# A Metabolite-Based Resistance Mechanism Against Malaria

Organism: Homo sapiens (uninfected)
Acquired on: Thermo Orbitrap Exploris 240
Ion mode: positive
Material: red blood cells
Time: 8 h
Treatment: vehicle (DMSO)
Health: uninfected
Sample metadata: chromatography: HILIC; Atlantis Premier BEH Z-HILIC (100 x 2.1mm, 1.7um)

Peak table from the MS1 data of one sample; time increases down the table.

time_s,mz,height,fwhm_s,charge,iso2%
955,893.412,4.1e5,13,1,-
955,756.400,4.0e5,6,-,-
955,858.170,3.5e5,16,-,-
955,894.054,3.3e5,20,-,-
955,802.314,3.3e5,11,-,-
955,813.215,3.1e5,19,-,-
955,798.946,3.0e5,17,-,-
955,890.176,2.9e5,16,-,-
955,839.777,2.9e5,24,-,-
955,888.644,2.8e5,4,-,-
955,846.608,2.5e5,18,-,-
955,799.787,2.2e5,11,-,-
955,793.262,2.1e5,5,-,-
955,74.060,1.6e5,102,-,-
956,805.635,5.8e5,8,-,-
956,842.000,5.7e5,10,-,-
956,840.221,5.4e5,11,-,-
956,721.192,5.2e5,12,3,-
956,759.251,4.9e5,15,-,-
956,796.368,4.6e5,6,-,-
956,802.420,3.6e5,14,-,-
956,756.950,3.2e5,8,-,-
956,723.239,3.1e5,17,-,-
956,894.171,3.1e5,13,-,-
956,887.587,2.8e5,13,-,-
957,888.233,5.2e5,18,-,-
957,837.220,4.8e5,6,1,-
957,888.173,4.7e5,17,-,-
957,838.832,4.3e5,13,-,-
957,887.467,4.3e5,16,-,-
957,759.201,4.2e5,7,-,-
957,838.943,3.9e5,24,3,-
957,813.162,3.2e5,8,-,-
957,757.702,3.1e5,13,-,-
957,723.288,3.0e5,9,-,-
957,798.893,2.6e5,9,-,-
957,886.291,2.5e5,4,-,-
957,88.562,2.1e5,72,-,-
957,755.149,2.0e5,6,-,-
957,88.580,1.7e5,74,-,-
958,797.581,5.2e5,15,1,-
958,798.157,5.0e5,29,-,-
958,797.999,4.7e5,6,-,-
958,840.833,4.6e5,3,-,-
958,858.226,4.6e5,18,-,-
958,838.665,4.6e5,14,1,-
958,799.052,4.2e5,18,-,-
958,857.469,4.1e5,16,-,-
958,842.333,4.0e5,10,-,-
958,797.684,3.9e5,6,1,-
958,843.274,3.8e5,6,-,-
958,794.788,3.6e5,24,-,-
958,850.169,3.6e5,12,-,-
958,885.581,2.5e5,13,-,-
958,888.762,2.4e5,12,-,-
958,795.366,2.3e5,20,-,-
958,805.423,2.2e5,11,-,-
958,759.100,2.1e5,10,-,-
958,795.209,2.0e5,6,-,-
958,795.050,1.9e5,11,-,-
958,758.499,1.2e5,9,-,-
958,850.281,5.3e5,7,-,-
958,888.056,4.2e5,20,-,-
958,796.052,3.9e5,18,-,-
958,840.109,3.5e5,25,-,-
958,893.936,3.1e5,37,-,-
958,857.769,2.6e5,13,-,-
958,795.525,2.2e5,21,-,-
958,858.059,1.8e5,6,-,-
958,838.554,1.7e5,6,-,-
958,896.878,1.7e5,13,-,-
958,836.942,1.5e5,10,-,-
958,714.809,1.4e5,9,-,-
959,796.105,4.8e5,13,-,-
959,837.996,4.2e5,18,-,-
959,841.944,4.0e5,5,-,-
959,794.736,3.0e5,6,-,-
959,793.841,2.1e5,7,-,-
959,837.720,1.4e5,10,-,-
960,843.944,4.4e5,7,-,-
960,891.764,3.7e5,24,-,-
960,800.315,2.8e5,6,-,-
960,896.407,2.8e5,9,-,-
960,843.055,2.3e5,9,3,-
960,837.165,2.1e5,8,3,-
960,887.821,1.9e5,30,-,-
960,838.499,1.8e5,7,-,-
960,858.503,1.4e5,11,-,-
961,797.528,4.9e5,26,1,-
961,838.998,4.2e5,10,-,-
961,755.048,3.0e5,6,-,-
961,800.208,2.9e5,9,-,-
961,887.173,2.9e5,44,-,-
961,797.737,2.8e5,24,-,-
961,795.947,2.6e5,8,-,-
961,847.218,1.8e5,8,-,-
961,886.349,1.7e5,9,-,-
961,894.468,1.6e5,7,-,-
962,837.886,3.8e5,24,2,-
962,802.206,2.8e5,7,-,-
963,896.936,1.8e5,6,-,-
963,100.112,1.2e5,29,-,-
964,793.945,2.8e5,12,-,-
964,723.096,1.6e5,12,-,-
964,754.997,1.6e5,8,-,-
964,892.702,1.5e5,6,-,-
964,772.455,1.4e5,6,-,-
964,758.102,1.2e5,5,-,-
965,759.602,3.8e5,6,-,-
965,850.448,3.8e5,17,-,-
965,892.410,2.5e5,21,-,-
965,893.643,1.6e5,13,-,-
965,813.373,1.4e5,6,-,-
965,800.525,1.1e5,10,-,-
966,793.365,1.9e5,9,-,-
966,892.469,1.7e5,11,-,-
967,887.290,3.4e5,18,-,-
967,849.936,1.1e5,6,-,-
968,841.833,5.6e5,10,-,-
968,802.366,3.6e5,8,-,-
968,799.838,3.4e5,17,-,-
968,840.054,2.6e5,9,-,-
968,758.301,2.3e5,8,-,-
968,837.330,2.3e5,39,-,-
968,893.586,2.2e5,7,-,-
968,794.261,1.8e5,11,-,-
968,802.470,1.5e5,6,-,-
968,801.261,1.2e5,7,-,-
969,839.109,3.0e5,26,-,-
969,799.735,2.7e5,17,-,-
969,858.225,2.5e5,6,-,-
969,758.450,1.9e5,14,-,-
969,378.057,1.2e5,6,-,-
969,846.443,1.1e5,6,-,-
970,759.301,5.5e5,19,-,-
970,794.157,2.6e5,10,-,-
970,760.148,2.3e5,6,-,-
970,758.650,2.3e5,6,2,-
970,858.449,2.1e5,42,-,-
971,757.001,3.9e5,10,-,-
971,723.335,3.6e5,6,-,-
971,844.162,3.2e5,8,-,-
971,796.000,3.1e5,17,-,-
971,802.577,2.3e5,10,-,-
971,723.431,2.2e5,19,-,-
971,846.997,2.0e5,6,-,-
971,760.198,2.0e5,9,-,-
971,836.442,1.4e5,6,-,-
971,793.209,1.3e5,13,-,-
971,896.819,1.3e5,13,-,-
971,799.579,4.5e5,10,-,-
971,839.053,4.0e5,17,-,-
971,800.155,3.7e5,19,-,-
971,813.321,3.1e5,10,-,-
971,800.261,3.0e5,28,-,-
971,838.052,2.7e5,8,-,-
971,756.450,2.6e5,17,-,-
971,762.349,2.2e5,11,-,-
971,799.891,2.2e5,36,-,-
971,756.351,2.1e5,8,-,-
971,793.314,1.8e5,7,-,-
971,756.651,1.7e5,18,-,-
971,837.387,1.6e5,16,-,-
971,840.832,1.6e5,5,-,-
971,892.586,1.6e5,11,-,-
971,758.701,1.5e5,7,-,-
971,888.703,1.4e5,6,-,-
971,858.561,1.4e5,8,-,-
971,835.721,1.2e5,5,2,-
971,889.173,1.2e5,5,-,-
972,796.158,4.9e5,11,-,-
972,794.841,3.8e5,31,-,-
972,805.530,3.7e5,7,-,-
972,800.102,3.3e5,24,-,-
972,844.217,2.9e5,13,-,-
972,894.349,2.8e5,13,-,-
972,758.601,2.6e5,11,-,-
972,837.775,2.6e5,11,-,-
972,795.579,2.6e5,8,-,-
972,798.999,2.6e5,42,-,-
972,794.050,2.4e5,15,-,-
972,839.776,2.2e5,12,-,-
972,802.154,2.1e5,10,-,-
972,850.113,2.1e5,6,2,-
972,756.400,2.0e5,11,-,-
972,757.702,1.8e5,8,-,-
972,98.968,9.9e4,4,-,-
973,844.496,4.8e5,8,-,-
973,721.097,3.7e5,11,-,-
973,893.820,2.8e5,15,-,-
973,844.886,2.7e5,14,-,-
973,858.115,2.0e5,20,-,-
973,896.998,1.2e5,8,-,-
973,136.062,9.3e4,6,-,-
974,798.946,3.0e5,12,-,-
974,796.579,2.2e5,29,-,-
974,837.110,2.1e5,12,-,-
974,798.685,2.1e5,9,-,-
974,805.794,1.6e5,9,-,-
974,845.996,1.6e5,16,-,-
974,885.688,1.4e5,7,-,-
975,794.103,2.4e5,24,-,-
975,800.313,2.2e5,17,-,-
975,756.550,2.2e5,6,-,-
975,838.386,1.9e5,11,-,-
975,813.057,1.9e5,17,-,-
975,845.441,1.7e5,7,-,-
975,98.981,9.8e4,18,-,-
976,799.997,3.0e5,7,-,-
976,839.499,2.5e5,6,3,-
976,896.407,1.8e5,8,-,-
976,723.193,1.8e5,5,-,-
976,793.473,1.8e5,8,-,-
976,896.349,1.7e5,21,-,-
977,721.383,5.0e5,5,-,-
977,846.830,3.9e5,10,-,-
977,846.885,3.7e5,12,-,-
977,799.944,3.7e5,14,-,-
977,890.117,3.0e5,15,-,-
977,794.946,2.9e5,30,-,-
977,805.583,2.6e5,17,-,-
977,888.881,1.9e5,17,-,-
977,842.999,1.9e5,13,-,-
977,801.366,1.9e5,8,-,-
977,837.499,1.7e5,8,-,-
977,846.608,1.7e5,6,-,-
977,755.149,1.5e5,10,-,-
977,846.053,1.5e5,6,-,-
977,896.289,1.2e5,5,-,-
978,891.410,2.5e5,21,-,-
978,840.833,2.4e5,16,-,-
978,888.643,2.1e5,14,-,-
978,757.751,1.9e5,11,-,-
978,759.997,1.7e5,17,-,-
978,887.763,1.6e5,15,-,-
978,838.498,1.5e5,8,-,-
978,845.108,9.9e4,6,-,-
979,844.384,5.2e5,4,-,-
979,841.889,3.1e5,17,-,-
979,840.777,2.4e5,25,-,-
979,892.880,2.4e5,44,-,-
979,847.053,2.2e5,22,-,-
979,838.332,2.1e5,20,-,-
979,723.383,2.1e5,17,-,-
979,894.583,2.1e5,6,-,-
979,779.335,1.7e5,16,-,-
979,801.311,1.5e5,5,-,-
980,840.555,5.5e5,5,-,-
980,893.995,3.4e5,11,-,-
980,799.683,3.0e5,18,-,-
980,794.261,2.7e5,6,1,-
980,858.060,2.4e5,6,-,-
980,796.684,2.3e5,16,-,-
980,837.219,2.1e5,13,3,-
980,843.166,1.8e5,17,-,-
980,805.368,1.5e5,10,-,-
981,721.479,4.5e5,11,-,-
981,794.736,3.5e5,18,-,-
981,844.831,3.0e5,6,-,-
981,846.663,2.8e5,6,2,-
981,893.643,2.8e5,5,-,-
981,797.632,2.6e5,23,-,-
981,797.842,2.6e5,31,-,-
981,760.199,2.4e5,7,-,-
981,844.053,2.1e5,14,-,-
981,837.886,2.1e5,19,-,-
981,887.526,2.0e5,17,-,-
981,795.157,2.0e5,5,-,-
981,888.409,1.9e5,13,-,-
981,758.602,1.6e5,5,-,-
981,794.472,1.6e5,12,-,-
981,805.207,1.4e5,6,-,-
981,256.175,1.0e5,10,-,-
981,300.201,9.4e4,7,-,-
982,838.943,4.7e5,4,-,-
982,839.166,3.3e5,11,-,-
982,893.877,2.6e5,26,-,-
982,802.208,2.3e5,8,-,-
982,758.052,2.2e5,14,-,-
982,894.408,2.0e5,17,-,-
982,896.820,2.0e5,12,-,-
982,886.409,2.0e5,22,-,-
982,803.525,1.4e5,9,-,-
982,795.419,1.3e5,25,-,-
982,98.968,1.1e5,16,-,-
982,894.289,2.3e5,12,-,-
982,896.467,2.0e5,17,-,-
982,894.526,1.9e5,14,-,-
982,887.644,1.3e5,15,-,-
983,793.893,2.8e5,19,-,-
983,888.939,2.2e5,18,-,-
983,795.051,1.9e5,6,-,-
983,895.465,1.5e5,14,-,-
983,847.940,1.5e5,18,-,-
983,801.995,1.5e5,10,-,-
983,847.218,1.4e5,6,-,-
983,793.049,1.0e5,5,-,-
983,167.154,1.0e5,6,-,-
983,98.974,9.4e4,10,-,-
984,850.449,3.5e5,6,-,-
984,845.941,1.8e5,14,-,-
984,885.522,1.4e5,7,-,-
984,885.637,1.4e5,5,-,-
984,795.632,1.3e5,10,-,-
985,796.263,4.9e5,15,-,-
985,723.335,4.0e5,10,-,-
985,838.721,3.8e5,9,-,-
985,759.701,2.4e5,17,-,-
985,802.366,2.3e5,7,-,-
985,844.162,2.3e5,12,-,-
985,798.632,2.1e5,17,-,-
985,889.057,1.7e5,7,-,-
986,802.154,1.4e5,10,-,-
986,139.123,1.3e5,16,-,-
987,799.052,3.6e5,13,-,-
987,802.314,2.9e5,13,-,-
987,795.578,2.7e5,6,-,-
987,838.552,2.7e5,17,-,-
987,688.502,2.6e5,7,-,-
987,756.600,2.2e5,19,-,-
987,813.004,1.8e5,12,-,-
987,849.329,1.5e5,6,-,-
987,115.123,1.5e5,40,-,-
987,889.293,1.1e5,11,-,-
988,844.273,3.4e5,13,-,-
988,838.164,3.0e5,19,-,-
988,756.349,3.0e5,9,-,-
988,794.998,2.6e5,14,-,-
988,887.231,2.6e5,7,-,-
988,892.939,2.5e5,11,-,-
988,794.207,2.0e5,17,1,-
988,888.880,1.7e5,17,-,-
988,795.897,1.5e5,4,-,-
988,98.961,1.4e5,5,-,-
989,846.831,3.0e5,7,-,-
989,723.192,2.2e5,13,-,-
989,760.098,1.6e5,7,-,-
989,199.180,1.5e5,41,-,-
989,847.774,1.1e5,10,-,-
990,779.427,3.5e5,7,-,-
990,844.385,3.5e5,25,-,-
990,797.789,3.2e5,26,1,-
990,723.239,2.8e5,17,-,-
990,837.276,2.5e5,14,-,-
990,757.702,2.1e5,11,1,-
990,889.117,1.9e5,12,-,-
990,798.842,1.6e5,12,-,-
990,779.882,1.6e5,8,-,-
990,795.789,1.5e5,6,-,-
990,151.096,1.0e5,11,-,-
991,889.941,4.5e5,26,-,-
991,839.110,3.6e5,6,-,-
991,759.848,2.5e5,22,-,-
991,805.424,2.3e5,10,-,-
991,813.320,2.2e5,10,-,-
991,756.500,2.1e5,18,-,-
991,798.685,1.7e5,6,-,-
991,88.585,1.2e5,11,-,-
992,844.551,3.7e5,14,-,-
992,758.300,2.9e5,6,-,-
992,721.097,2.8e5,12,-,-
992,721.526,2.7e5,10,-,-
992,850.558,2.5e5,8,-,-
992,896.585,2.5e5,52,-,-
992,837.941,2.0e5,5,-,-
992,858.504,1.9e5,14,-,-
992,837.386,1.7e5,6,-,-
992,801.259,1.6e5,8,-,-
992,796.631,1.5e5,10,-,-
992,804.418,1.4e5,11,-,-
992,762.248,1.4e5,6,-,-
992,136.062,1.0e5,16,-,-
993,721.288,5.6e5,14,-,-
993,839.276,2.7e5,21,-,-
993,795.052,2.2e5,6,-,-
993,893.760,1.8e5,11,-,-
993,885.408,1.8e5,8,-,-
993,792.261,1.7e5,10,-,-
993,837.498,1.6e5,13,-,-
993,892.528,1.3e5,5,-,-
993,754.448,1.2e5,14,-,-
993,893.818,2.3e5,18,-,-
993,838.387,2.3e5,8,-,-
993,889.057,1.7e5,6,-,-
993,850.612,1.7e5,34,-,-
993,843.219,1.6e5,29,-,-
993,896.642,1.5e5,9,-,-
994,896.702,2.6e5,4,-,-
994,723.382,1.5e5,5,-,-
995,839.942,2.1e5,28,-,-
995,887.173,1.7e5,11,-,-
995,837.441,1.5e5,5,-,-
996,887.999,4.1e5,6,-,-
996,756.350,2.9e5,6,-,-
996,893.701,2.6e5,20,-,-
996,813.058,2.0e5,14,-,-
996,838.442,1.9e5,16,-,-
996,887.821,1.6e5,6,-,-
997,794.683,3.2e5,13,-,-
997,848.106,3.1e5,16,-,-
